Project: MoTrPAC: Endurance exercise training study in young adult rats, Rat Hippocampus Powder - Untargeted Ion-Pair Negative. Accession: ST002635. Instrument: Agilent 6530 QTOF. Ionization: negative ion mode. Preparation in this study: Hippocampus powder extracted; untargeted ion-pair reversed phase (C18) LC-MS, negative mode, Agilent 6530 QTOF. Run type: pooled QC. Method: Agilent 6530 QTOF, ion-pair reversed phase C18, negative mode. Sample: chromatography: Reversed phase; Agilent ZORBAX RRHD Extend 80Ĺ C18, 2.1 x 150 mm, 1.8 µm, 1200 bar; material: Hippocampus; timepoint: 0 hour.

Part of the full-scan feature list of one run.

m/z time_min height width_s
895.771 17.01 4.2e3 6
614.251 17.01 3.2e3 9
359.296 17.01 3.1e3 6
753.525 17.01 2.9e3 6
617.225 17.01 2.4e3 11
431.225 17.01 1.9e3 11
620.200 17.01 1.4e3 10
977.774 17.01 1.4e3 5
1014.810 17.01 1.4e3 11
985.832 17.01 1.4e3 11
732.532 17.01 1.3e3 9
830.520 17.01 1.3e3 50
426.207 17.01 1.1e3 5
529.274 17.03 4.6e3 9
1011.858 17.03 4.0e3 13
1029.875 17.03 3.8e3 13
756.499 17.03 3.6e3 8
650.530 17.03 3.3e3 7
465.176 17.03 2.7e3 9
538.198 17.03 1.6e3 9
639.400 17.03 1.6e3 15
507.279 17.03 1.5e3 13
635.410 17.03 1.4e3 5
731.536 17.03 1.4e3 17
1064.826 17.03 1.2e3 10
410.162 17.03 1.2e3 12
1042.843 17.03 1.1e3 14
749.551 17.03 1.0e3 22
425.276 17.05 4.4e3 12
428.251 17.05 3.3e3 12
510.255 17.05 2.6e3 14
652.503 17.05 2.5e3 9
734.506 17.05 2.2e3 8
611.277 17.05 2.0e3 9
873.777 17.05 1.7e3 6
743.639 17.05 1.2e3 23
536.227 17.05 1.1e3 8
874.588 17.05 1.0e3 11
614.563 17.06 2.0e3 10
901.589 17.06 1.5e3 20
863.594 17.06 1.0e3 10
947.969 17.08 2.6e3 9
817.574 17.08 1.7e3 30
1070.104 17.08 1.5e3 5
513.231 17.08 1.4e3 11
915.600 17.08 1.1e3 14
957.974 17.10 2.0e3 11
810.497 17.10 1.1e3 14
832.554 17.10 1.1e3 29
615.534 17.11 3.8e3 6
593.552 17.11 2.8e3 8
937.478 17.11 2.2e3 11
775.588 17.11 1.5e3 41
699.228 17.11 1.0e3 12
850.562 17.11 1.0e3 6
394.258 17.13 4.2e3 7
948.474 17.13 3.0e3 8
958.965 17.13 2.4e3 10
1086.543 17.13 1.2e3 10
391.284 17.15 4.6e3 8
564.345 17.15 3.6e3 6
977.912 17.15 3.2e3 7
957.474 17.15 1.6e3 12
473.285 17.15 1.6e3 8
476.261 17.15 1.4e3 8
572.314 17.15 1.2e3 9
1180.000 17.16 1.9e3 10
768.529 17.16 1.8e3 16
734.610 17.16 1.4e3 9
1115.020 17.16 1.2e3 9
814.531 17.16 1.2e3 29
858.564 17.16 1.2e3 12
898.620 17.16 1.1e3 15
1105.037 17.18 4.0e3 7
857.564 17.18 1.2e3 23
1137.512 17.20 3.8e3 11
463.289 17.20 2.0e3 7
1116.028 17.21 2.2e3 12
1180.502 17.21 1.8e3 9
446.332 17.23 4.6e3 7
957.635 17.23 2.4e3 35
760.575 17.23 1.3e3 19
339.201 17.23 1.3e3 10
853.550 17.23 1.3e3 21
409.312 17.25 3.3e3 8
858.550 17.25 1.4e3 9
390.001 17.25 1.4e3 13
669.447 17.25 1.2e3 12
852.557 17.25 1.0e3 12
817.570 17.26 2.4e3 17
856.564 17.26 1.6e3 8
852.506 17.26 1.4e3 9
963.504 17.26 1.3e3 10
472.348 17.28 3.5e3 8
744.608 17.28 2.3e3 14
472.346 17.30 3.8e3 9
849.535 17.30 2.9e3 63
557.323 17.30 1.4e3 10
749.619 17.30 1.1e3 16
1087.524 17.31 1.5e3 11
